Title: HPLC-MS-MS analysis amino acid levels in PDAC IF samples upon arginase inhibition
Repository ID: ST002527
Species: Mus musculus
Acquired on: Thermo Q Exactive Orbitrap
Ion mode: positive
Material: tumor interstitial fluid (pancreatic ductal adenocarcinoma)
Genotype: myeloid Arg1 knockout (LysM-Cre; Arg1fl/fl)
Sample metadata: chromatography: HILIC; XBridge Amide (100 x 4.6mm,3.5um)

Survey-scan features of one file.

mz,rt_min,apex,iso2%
210.267,7.66,1.2e5,-
63.017,7.66,1.1e5,-
168.949,7.66,9.4e4,-
258.170,7.66,9.2e4,-
392.150,7.66,8.9e4,-
285.982,7.66,7.3e4,-
82.026,7.66,7.3e4,-
259.060,7.66,6.9e4,-
227.222,7.66,4.5e4,-
195.112,7.66,3.7e4,-
104.053,7.69,8.4e5,-
162.076,7.69,8.3e5,-
209.996,7.69,8.2e5,-
263.244,7.69,7.3e5,-
194.022,7.69,6.9e5,-
255.184,7.69,6.1e5,-
157.071,7.69,5.5e5,-
155.075,7.69,5.4e5,-
231.983,7.69,5.2e5,-
199.039,7.69,5.0e5,-
118.100,7.69,4.4e5,-
284.098,7.69,4.2e5,-
176.130,7.69,3.8e5,-
140.044,7.69,3.6e5,-
225.970,7.69,3.4e5,-
151.058,7.69,3.3e5,-
199.001,7.69,3.0e5,-
118.130,7.69,2.7e5,-
180.978,7.69,2.1e5,-
254.040,7.69,2.0e5,-
225.072,7.69,1.8e5,-
291.996,7.69,1.7e5,-
118.053,7.69,1.5e5,-
117.490,7.69,1.4e5,-
398.163,7.69,1.3e5,-
151.055,7.69,1.2e5,-
190.155,7.69,1.2e5,-
118.686,7.69,1.2e5,-
317.048,7.69,1.2e5,-
247.176,7.69,1.1e5,-
248.026,7.69,1.1e5,-
298.012,7.69,1.0e5,-
224.112,7.69,1.0e5,-
300.120,7.69,1.0e5,-
314.060,7.69,9.9e4,-
251.196,7.69,8.7e4,-
60.057,7.69,8.6e4,-
276.022,7.69,8.2e4,-
61.010,7.69,7.9e4,-
180.987,7.69,7.1e4,-
289.942,7.69,7.0e4,-
306.080,7.69,6.7e4,-
286.176,7.69,6.7e4,-
218.007,7.69,6.5e4,-
212.276,7.69,6.3e4,-
313.986,7.69,6.1e4,-
252.972,7.69,5.5e4,-
270.982,7.69,5.1e4,-
320.301,7.71,8.3e5,-
118.071,7.71,5.5e5,-
138.938,7.71,2.9e5,-
78.956,7.71,2.4e5,-
118.098,7.71,1.9e5,-
176.149,7.71,1.8e5,-
107.065,7.71,1.7e5,-
136.961,7.71,1.2e5,-
152.935,7.71,1.1e5,-
273.968,7.71,9.3e4,-
233.981,7.71,8.4e4,-
191.150,7.71,7.7e4,-
111.059,7.71,7.4e4,-
220.941,7.71,6.9e4,-
176.166,7.71,6.8e4,-
365.051,7.71,5.3e4,-
115.087,7.73,5.4e5,-
216.054,7.73,3.2e5,-
186.995,7.73,2.6e5,-
260.044,7.73,1.9e5,-
238.045,7.73,1.6e5,-
364.244,7.73,1.3e5,-
98.975,7.73,1.0e5,-
65.019,7.73,8.2e4,-
154.065,7.73,7.9e4,-
300.946,7.73,6.3e4,-
91.058,7.73,5.8e4,-
202.155,7.76,8.6e5,-
222.005,7.76,8.5e5,-
165.051,7.76,7.3e5,-
177.137,7.76,5.1e5,-
202.969,7.76,4.2e5,-
222.071,7.76,3.1e5,-
146.019,7.76,2.6e5,-
94.930,7.76,2.4e5,-
240.109,7.76,2.4e5,-
183.061,7.76,2.1e5,-
160.901,7.76,1.9e5,-
262.981,7.76,1.7e5,-
182.058,7.76,1.6e5,-
157.039,7.76,1.4e5,-
298.057,7.76,1.3e5,-
154.133,7.76,1.3e5,-
139.018,7.76,1.2e5,-
192.024,7.76,1.1e5,-
191.175,7.76,1.1e5,-
201.026,7.76,1.1e5,-
122.964,7.76,1.0e5,-
314.030,7.76,9.8e4,-
294.929,7.76,9.4e4,-
223.972,7.76,7.6e4,-
128.953,7.76,7.5e4,-
113.071,7.76,7.5e4,-
206.027,7.76,6.0e4,-
297.990,7.76,4.4e4,-
218.943,7.78,4.5e5,-
245.149,7.78,3.3e5,-
196.952,7.78,2.4e5,-
257.080,7.78,2.2e5,-
126.055,7.78,1.7e5,-
207.998,7.78,1.6e5,-
234.917,7.78,1.4e5,-
144.927,7.78,1.4e5,-
158.012,7.78,1.3e5,-
276.075,7.78,1.3e5,-
188.128,7.78,1.2e5,-
223.058,7.78,1.2e5,-
152.070,7.78,1.1e5,-
166.107,7.78,1.1e5,-
122.945,7.78,8.6e4,-
75.057,7.78,8.6e4,-
212.074,7.78,5.4e4,-
74.096,7.80,5.6e5,-
189.987,7.80,5.3e5,-
237.978,7.80,4.7e5,-
205.961,7.80,3.1e5,-
183.005,7.80,2.5e5,-
278.955,7.80,2.4e5,-
118.041,7.80,2.1e5,-
167.031,7.80,2.0e5,-
240.065,7.80,1.6e5,-
324.081,7.80,1.6e5,-
85.028,7.80,1.5e5,-
200.996,7.80,1.3e5,-
269.044,7.80,1.3e5,-
308.107,7.80,1.0e5,-
247.946,7.80,8.8e4,-
176.875,7.80,6.8e4,-
84.057,7.80,6.4e4,-
80.049,7.80,6.0e4,-
77.091,7.83,7.6e5,-
247.201,7.83,5.8e5,-
252.046,7.83,5.2e5,-
236.072,7.83,3.3e5,-
174.014,7.83,2.7e5,-
205.121,7.83,2.6e5,-
222.183,7.83,2.1e5,-
189.087,7.83,1.9e5,-
268.020,7.83,1.9e5,-
257.993,7.83,1.3e5,-
147.076,7.83,1.2e5,-
227.043,7.83,9.4e4,-
60.080,7.83,9.4e4,-
211.069,7.83,8.8e4,-
123.085,7.83,5.9e4,-
191.985,7.83,5.8e4,-
104.100,7.85,3.6e5,-
185.021,7.85,1.4e5,-
184.045,7.85,1.2e5,-
290.076,7.85,1.1e5,-
280.049,7.85,7.6e4,-
317.055,7.85,7.6e4,-
74.024,7.85,6.4e4,-
130.067,7.87,7.2e5,-
162.050,7.87,6.0e5,-
207.206,7.87,5.7e5,-
104.101,7.87,4.5e5,-
184.038,7.87,3.2e5,-
127.076,7.87,3.2e5,-
204.136,7.87,2.9e5,-
193.998,7.87,2.7e5,-
168.064,7.87,2.5e5,-
194.112,7.87,2.4e5,-
147.044,7.87,2.3e5,-
173.081,7.87,1.6e5,-
411.117,7.87,1.5e5,-
200.012,7.87,1.2e5,-
194.048,7.87,7.6e4,-
76.076,7.87,6.4e4,-
64.017,7.87,3.6e4,-
123.044,7.90,4.6e5,-
310.974,7.90,3.0e5,-
192.099,7.90,2.8e5,-
192.117,7.90,2.7e5,-
295.000,7.90,2.3e5,-
144.096,7.90,1.9e5,-
176.011,7.90,1.7e5,-
119.049,7.90,1.7e5,-
203.932,7.90,1.6e5,-
244.201,7.90,1.0e5,-
307.095,7.92,8.6e5,-
148.114,7.92,4.6e5,-
61.029,7.92,2.4e5,-
435.989,7.92,2.3e5,-
420.014,7.92,1.7e5,-
76.088,7.92,1.2e5,-
196.108,7.92,1.1e5,-
60.081,7.92,1.1e5,-
160.037,7.92,1.0e5,-
96.081,7.92,8.8e4,-
168.043,7.95,3.3e5,-
198.087,7.95,2.7e5,-
126.010,7.95,2.5e5,-
265.016,7.95,2.1e5,-
165.126,7.95,1.9e5,-
165.973,7.95,1.9e5,-
126.035,7.95,1.7e5,-
119.016,7.95,1.4e5,-
251.110,7.95,9.9e4,-
82.048,7.95,9.1e4,-
246.022,7.97,7.1e5,-
106.111,7.97,6.4e5,-
189.030,7.97,5.4e5,-
330.009,7.97,4.9e5,-
204.995,7.97,1.8e5,-
368.115,7.97,1.4e5,-
499.143,7.97,1.4e5,-
114.055,7.97,7.4e4,-
126.005,7.99,7.4e5,-
126.037,7.99,5.8e5,-
270.010,7.99,3.6e5,-
288.992,7.99,2.0e5,-
264.133,7.99,1.1e5,-
201.112,7.99,6.0e4,-
62.758,7.99,5.7e4,-
133.061,8.02,6.0e5,-
295.128,8.02,2.4e5,-
185.059,8.02,2.0e5,-
395.023,8.02,1.7e5,-
115.050,8.02,1.7e5,-
258.075,8.02,1.2e5,-
184.075,8.02,1.1e5,-
332.516,8.02,8.9e4,-
264.032,8.02,8.8e4,-
104.119,8.04,6.4e5,-
273.018,8.04,5.9e5,-
261.144,8.04,4.7e5,-
149.999,8.04,4.3e5,-
104.096,8.04,4.2e5,-
80.964,8.04,2.6e5,-
88.076,8.04,2.4e5,-
149.007,8.04,2.2e5,-
126.683,8.04,2.1e5,-
252.034,8.04,2.0e5,-
144.045,8.04,1.9e5,-
257.116,8.04,1.6e5,-
447.346,8.04,9.3e4,-
183.043,8.04,7.2e4,-
272.125,8.04,5.9e4,-
104.603,8.06,1.5e5,-
147.117,8.06,1.4e5,-
144.048,8.06,1.4e5,-
103.613,8.06,1.3e5,-
115.490,8.06,1.0e5,-
230.044,8.06,9.9e4,-
186.054,8.06,9.8e4,-
64.969,8.06,8.3e4,-
116.655,8.06,7.7e4,-
275.014,8.06,7.1e4,-
255.100,8.06,6.0e4,-
497.126,8.09,3.3e5,-
157.097,8.09,3.0e5,-
163.111,8.09,1.7e5,-
249.095,8.09,1.4e5,-
237.147,8.09,1.1e5,-
104.112,8.11,6.6e5,-
116.084,8.11,3.6e5,-
116.056,8.11,3.3e5,-
388.081,8.11,3.0e5,-
116.027,8.11,2.0e5,-
122.069,8.11,1.9e5,-
116.062,8.11,1.7e5,-
404.055,8.11,1.4e5,-
122.038,8.11,1.3e5,-
109.076,8.11,8.8e4,-
451.962,8.11,8.2e4,-
121.087,8.14,6.7e5,-
117.068,8.14,6.6e5,-
122.088,8.14,6.0e5,-
116.076,8.14,5.7e5,-
160.034,8.14,4.6e5,-
122.090,8.14,3.5e5,-
116.078,8.14,2.6e5,-
166.048,8.14,2.5e5,-
116.058,8.14,2.4e5,-
191.982,8.14,2.4e5,-
122.100,8.14,2.0e5,-
394.094,8.14,1.9e5,-
127.050,8.14,1.8e5,-
214.038,8.14,1.8e5,-
122.070,8.14,1.7e5,-
122.092,8.14,1.7e5,-
362.120,8.14,1.5e5,-
74.072,8.14,1.3e5,-
261.079,8.14,1.1e5,-
274.059,8.14,1.0e5,-
231.133,8.14,1.0e5,-
220.052,8.14,7.2e4,-
176.008,8.16,5.8e5,-
355.109,8.16,3.4e5,-
182.022,8.16,2.5e5,-
255.065,8.16,2.2e5,-
285.013,8.16,2.2e5,-
104.144,8.16,2.2e5,-
74.096,8.16,1.9e5,-
116.114,8.16,1.9e5,-
269.039,8.16,1.6e5,-
332.955,8.16,1.1e5,-
197.996,8.16,9.4e4,-
158.117,8.16,8.7e4,-
188.070,8.16,6.2e4,-
206.048,8.18,4.7e5,-
120.081,8.18,2.6e5,-
205.068,8.18,2.3e5,-
263.068,8.18,1.1e5,-
297.144,8.18,8.0e4,-
140.070,8.18,7.0e4,-
130.159,8.18,6.5e4,-
201.026,8.18,5.5e4,-
203.183,8.18,4.4e4,-
186.106,8.21,6.1e5,-
224.125,8.21,2.2e5,-
262.081,8.21,1.8e5,-
127.032,8.21,1.7e5,-
231.093,8.21,1.5e5,-
215.139,8.21,1.2e5,-
246.107,8.21,1.1e5,-
104.122,8.21,1.1e5,-
196.097,8.21,1.1e5,-
142.086,8.21,9.7e4,-
141.048,8.21,9.0e4,-
338.013,8.21,8.8e4,-
377.091,8.21,8.7e4,-
207.099,8.21,7.8e4,-
353.987,8.21,7.6e4,-
166.950,8.21,7.1e4,-
497.139,8.21,7.0e4,-
180.069,8.21,6.6e4,-
279.100,8.21,5.7e4,-
278.080,8.21,5.0e4,-
112.089,8.21,4.5e4,-
259.092,8.23,1.5e5,-
288.148,8.23,1.1e5,-
334.082,8.23,1.1e5,-
459.183,8.23,9.5e4,-
228.973,8.23,9.3e4,-
320.065,8.23,7.8e4,-
116.107,8.23,7.7e4,-
244.947,8.23,7.0e4,-
339.059,8.23,6.5e4,-
127.086,8.23,6.0e4,-
109.081,8.23,5.9e4,-
224.061,8.23,4.4e4,-
180.102,8.23,3.6e4,-
104.119,8.25,3.4e5,-
103.614,8.25,1.0e5,-
110.060,8.25,9.7e4,-
143.118,8.25,7.1e4,-
212.999,8.25,6.8e4,-
104.079,8.25,5.3e4,-
189.123,8.28,6.4e5,-
227.079,8.28,3.3e5,-
211.105,8.28,2.2e5,-
279.038,8.28,1.8e5,-
219.026,8.28,1.8e5,-
203.052,8.28,1.7e5,-
198.097,8.28,1.4e5,-
279.047,8.28,1.4e5,-
227.114,8.28,1.3e5,-
263.074,8.28,1.1e5,-
107.074,8.28,6.3e4,-
264.950,8.28,6.1e4,-
290.033,8.28,5.4e4,-
375.097,8.28,4.7e4,-
210.132,8.28,4.3e4,-
351.108,8.28,3.3e4,-
256.982,8.28,3.2e4,-
282.119,8.30,7.5e5,-
203.139,8.30,2.7e5,-
89.107,8.30,1.6e5,-
180.090,8.30,1.2e5,-
104.137,8.30,9.8e4,-
247.140,8.30,9.2e4,-
293.063,8.30,8.2e4,-
180.978,8.30,6.1e4,-
311.124,8.30,6.0e4,-
163.072,8.30,5.8e4,-
177.134,8.30,5.3e4,-
245.106,8.30,4.9e4,-
286.932,8.30,3.7e4,-
285.217,8.30,3.4e4,-
304.175,8.30,3.2e4,-
